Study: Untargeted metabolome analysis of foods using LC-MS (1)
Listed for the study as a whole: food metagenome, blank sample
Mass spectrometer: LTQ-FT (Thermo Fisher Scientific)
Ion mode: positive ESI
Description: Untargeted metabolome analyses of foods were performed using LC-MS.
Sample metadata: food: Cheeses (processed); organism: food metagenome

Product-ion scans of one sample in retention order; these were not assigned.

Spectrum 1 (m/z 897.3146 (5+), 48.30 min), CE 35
strong (>30%): 1864.3824 1927.8998 1949.5433 1972.8684 1980.0006 1995.9164
medium (5-30%): 1959.7742 1969.2853 1975.3054 1993.5663

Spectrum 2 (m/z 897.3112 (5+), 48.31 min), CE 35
strong (>30%): 874.1438 1885.4476 1988.8186 1996.4447
medium (5-30%): 868.1734 1008.6037 1064.1240 1928.8469 1934.5375 1973.4974

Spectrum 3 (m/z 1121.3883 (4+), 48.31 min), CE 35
strong (>30%): 1969.3733 1971.9037 1994.7521 1995.6101
medium (5-30%): 1927.6072 1939.3202 1979.8287 1982.3180 1998.3214 1999.6497

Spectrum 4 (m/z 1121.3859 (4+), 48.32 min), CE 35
strong (>30%): 1195.7921 1248.1001 1348.4072 1964.9064
medium (5-30%): 1008.4578 1064.1233 1092.3872 1151.7625 1512.2169 1997.3141

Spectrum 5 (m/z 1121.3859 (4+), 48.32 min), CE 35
strong (>30%): 1954.5159 1970.8240 1980.4700 1987.2089
medium (5-30%): 1945.0168 1955.5006 1958.9431 1972.5919 1977.3019 1999.2416

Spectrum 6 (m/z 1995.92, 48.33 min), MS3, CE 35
strong (>30%): 1939.7620 1952.4497 1962.3831 1966.2122 1986.7749
medium (5-30%): 1958.7507 1970.7454 1972.4905 1974.7456 1979.0771

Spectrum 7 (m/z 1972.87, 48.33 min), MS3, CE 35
strong (>30%): 1855.1973 1892.3032 1909.5603 1935.8777 1949.4312 1964.5029 1972.8523
medium (5-30%): 1925.8635 1946.7373 1967.5303

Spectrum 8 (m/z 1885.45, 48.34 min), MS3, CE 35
strong (>30%): 1850.5507 1882.9244
medium (5-30%): 827.9421 1806.5405 1816.1501 1827.1606 1855.5469 1863.2028 1881.8015 1883.7823

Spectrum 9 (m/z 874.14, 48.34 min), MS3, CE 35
strong (>30%): 242.2171

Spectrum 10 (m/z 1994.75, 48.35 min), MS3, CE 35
strong (>30%): 1935.8892 1959.8733
medium (5-30%): 1932.5728 1933.6594 1944.3816 1949.2627 1953.2385 1975.7551 1978.2971 1988.3406

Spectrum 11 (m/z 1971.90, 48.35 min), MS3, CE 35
strong (>30%): 1810.7319 1943.3289 1945.4868 1956.6943 1962.0144 1966.3511
medium (5-30%): 1898.8760 1899.8286 1915.9211 1941.3904

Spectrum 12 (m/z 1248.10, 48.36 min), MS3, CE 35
strong (>30%): 977.0392 1168.3264 1170.7633 1195.9092
medium (5-30%): 1179.9172
